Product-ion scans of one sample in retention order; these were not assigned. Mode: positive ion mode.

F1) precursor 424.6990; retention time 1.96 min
84.0782	5
86.0932	8
102.0505	4
110.0676	5
120.0786	100
121.0818	9
126.0540	7
129.0629	5
129.0994	6
136.0732	11
140.0799	4
175.1136	5
191.1153	20
219.1106	28
244.1277	4
255.1429	12
272.1717	6
288.0818	4
343.2083	15
422.2163	10
422.7304	7
424.6998	76

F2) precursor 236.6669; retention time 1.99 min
84.0782	16
86.0935	100
87.0966	6
101.1049	4
110.0696	3
120.0787	5
129.1004	20
130.0843	22
131.0876	3
147.1114	28
157.1319	5
158.1360	3
175.1184	9
183.1485	4
185.1274	5
199.1804	56
200.1809	5
201.1460	2
213.1173	3
226.1541	8
227.1754	21
228.1760	3

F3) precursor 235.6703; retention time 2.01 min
84.0775	8
86.0936	100
87.0968	5
101.1033	5
116.0687	2
120.0811	3
129.1006	12
130.0845	7
131.0859	2
147.1106	23
148.1155	3
157.1323	10
175.1176	6
183.1479	3
185.1278	3
199.1800	75
200.1845	12
211.1471	2
226.1532	8
227.1422	3
227.1744	27
228.1793	7

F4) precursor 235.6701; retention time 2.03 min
84.0779	14
86.0937	100
101.1066	5
120.0778	9
129.1006	14
130.0831	12
147.1098	21
148.1166	3
156.0741	5
157.1345	4
175.1187	6
183.1507	5
185.1266	9
187.1414	3
199.1795	44
200.1797	6
215.1373	4
226.1579	8
227.1768	24
228.1698	3
234.0648	3
234.1137	5

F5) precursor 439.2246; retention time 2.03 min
86.0942	4
110.0694	18
116.0686	5
120.0776	7
136.0755	8
143.1157	23
171.1111	32
199.1070	4
212.1033	5
215.1373	21
221.1013	5
227.1021	16
267.1071	7
354.1717	100
354.6742	36
355.1770	6
356.1436	4
389.6900	6
396.1529	6
436.7405	6
437.2453	5
439.2253	34

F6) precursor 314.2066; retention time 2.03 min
86.0931	28
110.0695	13
120.0775	15
129.0989	9
130.0839	9
147.1113	15
157.0947	18
169.1328	17
175.1184	13
185.0918	12
197.1293	21
200.1264	11
215.1378	100
216.1381	12
229.1540	28
272.1721	23
297.6832	30
298.1800	16
298.6821	20
306.6881	16
307.1888	13
314.2088	60

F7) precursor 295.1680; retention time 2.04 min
84.0421	3
84.0778	4
86.0940	22
91.0505	4
119.0476	6
120.0796	23
121.0629	4
129.1003	8
130.0827	4
136.0739	100
137.0770	10
147.1104	10
166.0849	6
173.1268	4
175.1214	4
187.1423	9
208.0603	5
215.1390	3
223.1081	4
244.1650	9
249.1570	5
295.1637	31

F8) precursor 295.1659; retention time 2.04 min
84.0417	3
84.0780	4
86.0934	27
110.0683	3
119.0480	6
120.0788	25
129.0994	4
132.0990	4
136.0738	100
137.0768	11
143.1168	4
147.1120	5
166.0857	21
167.0868	4
173.1284	6
175.1193	4
187.1407	5
215.1402	4
244.1660	4
249.1587	5
278.1411	4
295.1660	65

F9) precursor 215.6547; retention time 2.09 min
84.0789	30
86.0930	94
110.0771	7
111.0244	6
111.0640	7
118.0841	13
120.0738	7
121.0812	6
129.0993	32
130.0843	24
130.1055	13
131.0858	8
143.0881	8
143.1169	100
144.0816	16
147.1113	70
155.0821	5
169.1358	9
171.1082	7
187.1435	28
197.0384	5
207.1077	6

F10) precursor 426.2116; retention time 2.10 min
84.0415	15
84.0775	12
86.0939	18
88.0362	14
120.0812	13
129.1017	19
130.0849	17
136.0729	36
147.1100	21
181.0591	17
199.0695	11
215.1369	13
217.0813	66
229.1535	11
237.1204	28
244.1654	100
245.0759	48
245.1615	12
265.1181	14
417.2059	40
424.2233	16
426.2138	62

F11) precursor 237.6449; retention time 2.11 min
84.0776	8
86.0940	100
116.0661	6
120.0773	6
129.1020	11
130.0603	5
130.0875	12
132.0783	11
144.0789	4
147.1107	27
158.0929	5
159.0890	15
170.0586	4
175.1169	24
176.1185	4
180.1387	4
185.1266	4
185.1636	6
195.1110	4
196.0698	4
213.1628	5
214.1301	4

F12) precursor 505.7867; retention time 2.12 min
86.0932	4
110.0687	3
120.0786	4
129.1006	5
141.0996	6
155.0802	6
157.0933	4
186.0855	3
187.0721	3
201.1241	3
215.1377	3
279.1332	17
387.1840	4
427.7411	14
428.2443	4
503.2094	3
503.2629	4
503.2856	5
503.7422	4
503.7747	3
504.2657	8
505.7860	100

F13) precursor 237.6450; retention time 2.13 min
84.0776	10
86.0943	100
87.0984	4
91.0517	4
112.0865	6
120.0797	15
121.0794	5
129.1031	16
130.0846	12
147.1122	10
159.0888	18
170.0595	9
175.1161	14
176.1236	5
180.1151	4
185.1618	16
186.1387	4
200.1934	4
213.0375	5
213.1634	5
227.1728	5
236.0959	9

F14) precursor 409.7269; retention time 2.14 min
84.0780	19
86.0932	48
110.0695	12
120.0787	27
129.0986	12
130.0837	9
136.0734	18
147.1124	13
157.1329	100
185.1278	72
186.1290	9
256.1660	33
268.1299	9
286.1374	12
317.6664	9
323.1967	16
371.2177	25
389.2319	15
407.2309	35
407.7000	12
407.7312	15
409.7260	53

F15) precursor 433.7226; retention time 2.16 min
86.0935	39
110.0695	9
129.1006	5
132.0997	29
136.0760	5
143.1154	10
183.1095	4
189.1219	17
200.1365	5
210.1233	6
219.1301	6
229.1534	4
320.1674	5
347.1829	5
348.1630	9
365.1917	8
416.2035	6
424.7166	37
425.2176	20
426.2179	4
431.2438	11
433.7224	100

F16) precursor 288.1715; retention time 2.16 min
75.0525	4
84.0777	8
86.0936	50
110.0688	5
116.0678	25
117.0696	8
118.0829	9
120.0789	38
121.0823	6
129.0993	10
130.0847	10
143.1160	100
144.1184	14
147.1125	7
169.1332	5
171.1111	69
172.1140	7
175.1174	8
187.1459	7
215.1103	4
232.1390	11
288.1677	20

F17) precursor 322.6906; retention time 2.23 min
86.0932	100
110.0676	5
112.0833	5
116.0679	5
120.0789	11
129.1010	8
136.0702	7
158.0917	12
173.0920	5
175.1211	10
201.1218	36
209.1335	5
215.1115	11
215.1367	5
229.1174	31
232.1414	8
272.1747	5
286.1555	7
303.1783	23
304.1762	5
321.1649	5
322.6919	24

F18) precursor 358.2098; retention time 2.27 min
86.0943	35
88.0367	7
101.0688	7
118.0844	16
129.1006	10
156.1005	9
158.0909	6
175.1185	17
196.1425	7
197.1267	15
201.1226	100
202.1236	8
214.1554	11
215.1402	18
229.1220	21
235.1475	9
242.1510	12
243.1330	13
244.1534	10
246.1547	10
342.2018	12
358.2117	14

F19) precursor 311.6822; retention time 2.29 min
86.0936	100
104.0528	16
120.0785	80
129.1007	40
130.0872	17
131.0796	13
136.0726	27
147.1109	23
169.1359	12
173.0886	11
173.1280	20
183.1516	10
197.1295	15
201.1235	11
215.1384	12
232.1420	26
233.1633	20
260.1964	16
262.1401	33
302.6731	11
310.1593	12
310.1806	16

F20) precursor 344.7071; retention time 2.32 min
84.0775	9
86.0931	26
120.0784	10
128.1029	15
129.0999	25
130.0841	8
143.1162	8
147.1124	28
173.1271	58
183.1129	8
187.1077	15
187.1435	61
201.1227	73
215.1008	12
215.1382	17
226.1543	14
229.1194	19
244.1647	100
245.1655	12
335.7037	21
336.1978	8
344.7073	92

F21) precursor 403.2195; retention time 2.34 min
86.0937	80
120.0788	32
129.0630	10
129.1007	31
136.0742	19
143.1166	13
157.0963	11
157.1323	14
158.0902	10
159.0780	11
173.0903	10
175.1181	10
201.1244	14
211.1405	12
215.1370	20
231.1095	10
231.1689	12
322.1880	11
401.2383	19
401.2872	26
401.7185	11
403.2195	100

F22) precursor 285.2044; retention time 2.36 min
84.0750	15
86.0934	90
110.0677	12
120.0799	31
127.0831	17
129.1013	29
130.0852	27
132.0836	14
143.1192	10
147.1123	41
155.0794	21
157.1324	11
185.1647	37
186.1657	10
213.1577	33
226.1546	12
229.1547	11
244.1636	100
245.1663	13
251.1481	11
265.8067	15
285.2041	53

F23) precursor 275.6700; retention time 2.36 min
84.0771	9
86.0929	100
87.0969	9
110.0686	22
111.0723	4
120.0791	27
129.0989	8
132.0989	11
138.0646	6
143.1185	15
162.0995	15
166.0601	16
171.1037	5
175.0851	7
175.1157	8
181.1046	7
207.1214	7
209.0988	7
219.1344	5
227.1088	5
235.1173	36
236.1223	8

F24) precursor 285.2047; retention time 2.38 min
84.0786	42
86.0930	100
110.0672	13
116.0689	18
120.0790	37
127.0839	15
129.0999	26
130.0872	19
132.1005	21
136.0697	21
143.1147	12
147.1104	41
155.0772	18
185.1630	30
186.1689	11
213.1564	24
226.1552	12
229.1535	24
244.1655	63
265.8128	25
271.1759	12
285.2035	23

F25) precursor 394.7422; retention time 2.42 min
84.0406	4
84.0777	18
86.0937	16
104.0518	4
116.0673	6
120.0785	16
129.1003	29
132.0982	4
136.0748	5
166.0612	12
175.1173	8
187.1068	6
197.1658	5
211.1452	5
216.0867	7
224.1745	4
279.1397	13
300.1091	8
392.2168	10
393.1518	9
393.2165	18
394.7427	100

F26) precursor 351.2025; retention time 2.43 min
86.0938	49
110.0689	6
116.0684	11
120.0782	29
123.0530	100
124.0571	12
129.1008	9
132.0990	7
136.0753	31
173.1243	7
207.1161	9
208.1419	19
219.0845	6
219.1354	7
221.0897	15
229.1556	7
233.1626	10
235.1080	8
236.1382	82
237.1427	9
261.1609	10
351.2036	85

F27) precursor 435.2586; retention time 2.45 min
84.0774	6
86.0934	42
129.0997	15
173.1271	9
185.1639	73
187.1055	10
199.1063	22
201.1216	8
204.1321	12
213.1596	54
215.1374	7
227.1017	21
233.1475	8
301.1511	6
318.1762	9
329.1824	100
329.6824	26
330.1827	6
431.2578	7
433.2552	10
433.7369	6
435.2591	18

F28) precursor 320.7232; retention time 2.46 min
84.0780	4
86.0933	16
120.0776	5
129.1014	9
130.0854	5
143.1162	100
144.1189	8
147.1118	13
157.1324	2
171.1115	72
172.1146	7
173.1272	4
185.1636	4
199.1766	3
213.1584	3
226.1538	6
244.1648	75
245.1679	10
284.1958	5
285.2026	9
285.7088	4
320.7239	25

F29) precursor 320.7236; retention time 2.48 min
86.0936	22
120.0783	7
129.1007	12
130.0827	5
143.1159	100
144.1192	6
147.1117	10
157.0938	4
166.0845	5
171.1113	66
172.1145	8
185.1641	5
199.1786	4
213.1584	4
226.1523	6
227.1762	5
244.1645	64
245.1695	8
284.1953	5
285.2045	8
285.7053	3
320.7232	20

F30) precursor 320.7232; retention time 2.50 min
84.0776	10
86.0936	35
110.0695	7
116.0692	9
120.0783	33
129.0992	18
130.0840	5
143.1156	100
144.1203	9
147.1110	19
157.0979	10
166.0853	15
171.1116	62
199.1810	9
201.1235	6
221.0997	6
226.1541	10
244.1643	69
245.1686	7
285.1999	10
319.1703	6
320.7234	16

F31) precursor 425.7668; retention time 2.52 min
84.0785	5
86.0938	15
110.0693	26
120.0782	11
129.1003	9
136.0741	7
173.1286	6
175.1143	8
178.1308	6
183.1475	8
187.1052	5
201.1232	7
213.1226	8
215.1380	20
223.1543	9
229.1537	53
242.1496	6
293.1128	7
423.2571	4
423.7434	6
424.2086	5
425.7674	100

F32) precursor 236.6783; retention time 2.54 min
84.0399	9
84.0768	36
86.0946	79
98.9697	10
112.0733	13
116.0605	9
118.0724	9
129.0994	100
152.1426	20
157.1423	16
177.1322	9
183.1473	24
187.9969	10
193.9559	10
197.1670	9
199.1794	14
209.0918	12
211.1432	15
214.2053	15
216.0450	9
227.1777	13
229.1063	9

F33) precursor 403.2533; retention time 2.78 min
86.0937	100
104.0513	16
120.0780	48
129.1009	32
132.0996	18
136.0724	24
143.1190	56
157.1315	15
171.1122	27
185.1271	23
187.1425	25
201.1221	17
215.1365	27
219.1302	18
227.1738	17
233.1475	68
272.1624	62
385.2439	15
401.2047	18
401.2776	27
401.7306	19
403.2579	52

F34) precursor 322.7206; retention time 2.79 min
75.0524	3
84.0784	3
86.0934	36
87.0980	3
129.1003	9
130.0840	6
143.1162	100
144.1185	6
147.1102	13
164.0691	3
171.1111	33
172.1148	6
182.0792	8
187.1434	14
197.1277	4
215.1390	5
260.1948	8
294.2085	3
313.7177	3
322.7203	13

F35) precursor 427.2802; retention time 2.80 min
84.0775	17
86.0931	80
120.0781	28
129.1004	42
132.0996	11
136.0721	40
157.1331	12
185.0923	13
185.1638	53
187.1059	17
197.1254	13
213.1232	11
213.1580	32
215.1377	21
217.1527	12
227.1726	10
229.1564	40
283.1381	13
300.1624	14
312.2291	19
425.2419	13
427.2825	100

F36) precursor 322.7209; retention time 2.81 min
75.0522	3
84.0793	2
86.0938	35
120.0799	2
129.0987	4
130.0834	7
142.1212	3
143.1161	100
144.1208	6
147.1118	13
164.0663	3
171.1117	36
172.1150	3
182.0801	10
187.1440	10
197.1262	4
215.1409	4
260.1973	11
284.1949	4
294.2076	3
322.7209	13

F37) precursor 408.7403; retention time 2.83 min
86.0939	100
118.0846	11
120.0787	62
129.0980	13
131.1161	36
132.1007	10
136.0727	13
159.0900	15
166.0844	10
169.1306	14
173.1285	16
175.1167	15
197.1284	10
225.1214	10
230.1258	9
231.1085	16
242.1479	88
243.1361	13
389.2141	20
400.2242	9
407.2241	12
408.7402	92

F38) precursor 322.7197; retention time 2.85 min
84.0760	10
86.0933	74
120.0784	20
129.0989	23
130.0833	8
136.0714	7
143.1160	100
147.1106	31
164.0715	10
171.1117	22
172.1165	10
182.0796	19
187.1414	21
197.1279	13
211.1579	6
215.1401	9
235.1198	6
260.1924	9
261.1981	6
321.1633	7
321.2103	14
322.7229	15

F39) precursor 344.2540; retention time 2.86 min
86.0933	85
87.0973	9
120.0752	11
129.1003	7
132.0999	9
157.1311	10
183.1489	8
185.1636	37
186.1672	13
199.1803	57
211.1446	10
213.1594	100
214.1612	18
227.1373	12
227.1756	99
228.1807	9
229.1529	7
231.1700	32
245.1870	29
342.2028	9
342.2369	53
344.2552	71

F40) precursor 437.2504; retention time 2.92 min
86.0938	100
87.0510	29
88.0364	26
101.0686	40
102.0517	24
120.0790	47
129.1006	40
143.1168	51
159.1122	29
175.1175	31
215.1362	33
232.1379	39
299.1710	40
345.2223	44
409.2192	21
423.2165	36
428.2615	50
428.8920	27
434.2397	23
434.9017	64
435.2386	49
437.2487	38

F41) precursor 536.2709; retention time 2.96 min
86.0930	71
101.0691	23
120.0786	50
129.1002	27
136.0734	31
143.1199	19
166.0840	20
187.1069	21
197.1285	27
213.1222	32
215.1384	68
225.1194	22
276.1333	25
277.1172	27
294.1428	24
353.1792	19
371.1908	38
511.7742	21
518.2573	20
533.2910	22
534.2982	44
536.2700	100

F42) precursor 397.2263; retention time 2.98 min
84.0776	18
86.0936	100
110.0702	20
120.0788	71
129.0992	37
136.0734	39
143.1156	47
158.0941	19
171.1150	22
173.1276	83
174.1314	24
201.1211	39
203.1372	23
215.1361	18
229.1528	51
233.1647	19
244.1322	27
338.7040	44
339.2065	22
391.1920	31
395.2202	22
397.2260	50

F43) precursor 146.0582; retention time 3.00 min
84.0403	5
102.0526	2
117.0555	8
118.0398	2
118.0624	40
119.0660	1
120.0698	3
130.0840	2
146.0581	100

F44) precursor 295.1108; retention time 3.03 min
85.0068	10
86.0054	5
102.0343	32
120.0788	40
142.8186	6
146.0913	9
154.9780	4
155.1411	4
166.0845	25
167.0921	8
172.0768	4
178.0705	4
182.1156	5
186.1258	6
192.0979	16
231.1431	5
233.1167	6
248.1719	6
249.1086	12
252.0680	5
278.1451	4
295.1125	100

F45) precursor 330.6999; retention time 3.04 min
84.0778	35
85.0255	36
86.0942	78
112.0834	18
120.0791	31
128.1048	81
130.0660	20
132.1033	21
175.1174	42
176.1199	19
201.1246	27
212.1317	34
241.1896	20
250.1783	20
255.1450	43
271.1794	27
272.1707	99
273.1725	46
290.1037	18
312.6906	100
313.1906	24
330.6986	55

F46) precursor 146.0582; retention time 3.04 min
100.1131	5
102.0512	9
117.0560	12
118.0615	39
120.0799	8
130.0479	14
130.0873	9
146.0573	100

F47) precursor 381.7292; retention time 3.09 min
84.0778	15
86.0941	100
87.0974	12
116.0683	17
120.0791	49
129.1002	11
130.0947	8
132.0792	11
136.0761	10
158.0915	9
175.1177	31
185.1618	68
186.1687	15
213.1587	78
235.1041	18
305.1590	14
322.1856	56
323.1873	13
325.1869	10
379.2310	7
380.2202	12
381.7303	63

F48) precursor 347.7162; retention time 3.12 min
84.0422	4
86.0930	100
87.0985	3
110.0691	19
120.0792	4
132.0995	83
133.1034	6
157.1324	5
178.1324	18
203.1364	28
223.1558	22
224.1573	4
233.1568	4
234.1231	3
251.1487	35
252.1535	4
268.1767	4
282.1673	22
292.2119	3
302.1606	7
329.6810	5
344.1735	6

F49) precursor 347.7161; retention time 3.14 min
84.0428	4
86.0937	100
87.0959	5
110.0686	18
120.0789	5
126.0526	4
132.1000	70
133.1036	8
143.1156	4
159.0885	5
178.1318	15
203.1388	23
223.1543	24
233.1535	7
247.1462	4
251.1490	38
252.1521	4
268.1779	7
282.1681	12
292.2074	4
302.1597	12
344.1677	6

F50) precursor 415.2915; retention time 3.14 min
86.0933	37
110.0671	11
120.0791	42
129.1003	10
132.0997	16
133.0575	10
157.1325	57
171.1108	9
175.1166	10
185.1272	64
185.1644	13
213.1606	10
221.1271	9
227.1756	20
231.1689	86
232.1742	10
239.1783	13
284.1950	100
285.1989	15
344.2537	10
413.2186	14
415.2926	57

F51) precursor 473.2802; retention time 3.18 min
86.0934	45
120.0787	83
121.0819	12
129.1008	8
136.0718	8
143.1167	32
157.0959	19
171.1110	41
173.1281	9
175.1157	13
185.0925	16
201.1224	13
215.1392	11
229.1533	39
298.1744	9
314.6908	34
315.1964	14
318.1803	26
331.2061	12
388.2265	100
388.7257	25
473.2786	49

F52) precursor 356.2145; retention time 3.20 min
86.0934	72
89.0403	10
116.0685	100
118.0858	14
120.0787	64
132.0996	17
134.0947	16
199.1805	22
200.1859	16
202.1080	13
211.1469	10
219.1436	10
227.1100	10
227.1752	75
228.1340	12
229.1564	43
245.1220	12
245.1873	14
251.1684	10
321.1656	11
354.2014	20
356.2099	16

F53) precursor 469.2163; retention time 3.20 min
86.0943	66
120.0787	100
129.1008	23
130.0644	15
136.0746	36
143.1169	27
147.1122	19
159.0926	21
166.0868	14
167.0838	18
171.1111	19
175.1192	32
185.0883	21
201.1245	32
227.1757	17
229.1551	51
388.2297	28
411.7145	19
466.7361	17
467.0048	16
467.2561	47
469.2208	72

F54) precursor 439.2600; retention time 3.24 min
86.0928	100
110.0694	20
120.0786	65
121.0802	17
136.0750	21
143.1169	18
147.1106	20
159.0891	23
162.0896	17
169.1320	29
175.1178	19
183.1510	26
201.1200	21
204.1328	18
207.1111	43
211.1455	17
229.1530	32
235.1065	21
436.2602	12
436.6914	14
437.1964	15
439.2570	34

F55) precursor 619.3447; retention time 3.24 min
86.0938	15
110.0684	12
120.0803	27
136.0723	18
143.1173	25
159.0897	11
171.1113	12
185.0885	17
187.1088	11
200.1422	12
201.1182	13
217.1344	16
229.1196	10
244.1646	18
341.2191	13
342.2194	11
480.2556	13
615.8495	10
616.3751	14
616.8342	12
617.3286	29
619.3431	100

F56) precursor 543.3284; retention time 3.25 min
84.0782	26
86.0935	77
120.0773	58
129.1013	40
136.0750	47
143.1155	30
147.1103	24
164.1038	28
171.1105	25
199.1810	25
215.1386	39
229.1528	37
263.1385	28
277.1938	31
284.1239	27
516.3076	100
516.8159	64
534.3088	24
540.3051	35
541.2860	40
541.7880	26
543.3255	93

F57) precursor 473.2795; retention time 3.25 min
86.0938	100
129.1016	10
147.1117	13
155.0808	34
187.0695	11
199.1798	85
218.1485	16
227.1750	94
228.1799	9
229.1530	8
256.1299	10
284.1240	71
300.1560	8
307.6793	12
331.2324	11
340.2580	30
364.2225	27
369.2124	17
397.2076	28
440.2505	9
468.2412	8
473.2750	12

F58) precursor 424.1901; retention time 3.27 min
86.0942	26
120.0803	14
124.0745	7
129.0999	7
136.0705	7
159.0905	5
168.1399	5
173.1283	6
177.1019	9
180.1010	99
181.1022	7
187.1433	6
196.1332	8
197.1314	7
199.1809	15
201.1191	8
227.1752	14
303.1689	100
304.1724	16
422.1873	8
422.2277	5
424.1955	5

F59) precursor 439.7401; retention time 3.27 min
84.0771	28
86.0936	100
120.0788	67
129.0990	37
130.0659	25
136.0744	19
143.1155	36
175.0716	27
175.1178	34
183.1514	16
185.0555	36
199.1793	26
201.1208	21
203.0649	38
213.1221	17
227.1729	21
229.1506	39
231.1705	36
256.0919	26
274.1032	37
339.2088	16
430.8429	19

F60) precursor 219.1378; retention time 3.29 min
110.0648	7
120.0595	6
125.0936	6
129.1048	3
138.1087	11
146.1012	6
157.0604	5
162.0558	5
164.0712	7
171.0789	6
171.1468	8
176.0818	6
177.0887	70
180.0803	7
186.0702	6
190.0928	3
195.0139	5
210.1479	7
219.1347	100

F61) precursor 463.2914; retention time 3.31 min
86.0933	79
120.0789	100
129.1011	19
157.0986	8
159.0892	11
175.1154	9
183.1485	8
199.1810	38
200.1844	11
201.1204	18
213.1591	11
227.1744	42
228.1303	10
228.1833	10
233.1627	13
235.1090	10
237.1215	86
286.1476	11
329.2234	8
374.2430	14
461.2555	21
463.2905	55

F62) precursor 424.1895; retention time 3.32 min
86.0941	13
110.0676	6
116.0715	6
120.0773	21
124.0763	9
132.0959	5
136.0748	6
147.1115	6
166.0827	4
175.1142	4
180.1023	100
201.1255	5
227.1775	5
229.1208	5
276.1855	4
299.1005	5
303.1708	90
304.1725	19
305.1744	4
422.1854	5
422.2736	7
424.1880	15

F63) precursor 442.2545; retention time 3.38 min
86.0937	57
116.0685	49
120.0789	21
129.1012	10
136.0734	10
159.0907	13
173.1266	13
177.1029	9
200.1285	37
211.1415	16
215.1360	34
228.1225	67
229.1241	9
229.1567	10
300.1975	10
327.1923	100
328.1910	12
439.2901	12
439.7551	13
440.2281	13
440.2539	17
440.2886	25

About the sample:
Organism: Mus musculus
Acquired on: maXis
Preparation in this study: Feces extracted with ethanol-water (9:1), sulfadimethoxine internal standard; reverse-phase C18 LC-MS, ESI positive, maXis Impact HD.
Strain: C57Bl/6
Material: feces
Health: NASH, HCC, no IgA
Method: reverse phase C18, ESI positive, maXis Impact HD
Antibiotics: none
Extract: ethanol-water (9:1)
Time: 11 months
Treatment: high-fat diet
Genotype: Iga knockout
Data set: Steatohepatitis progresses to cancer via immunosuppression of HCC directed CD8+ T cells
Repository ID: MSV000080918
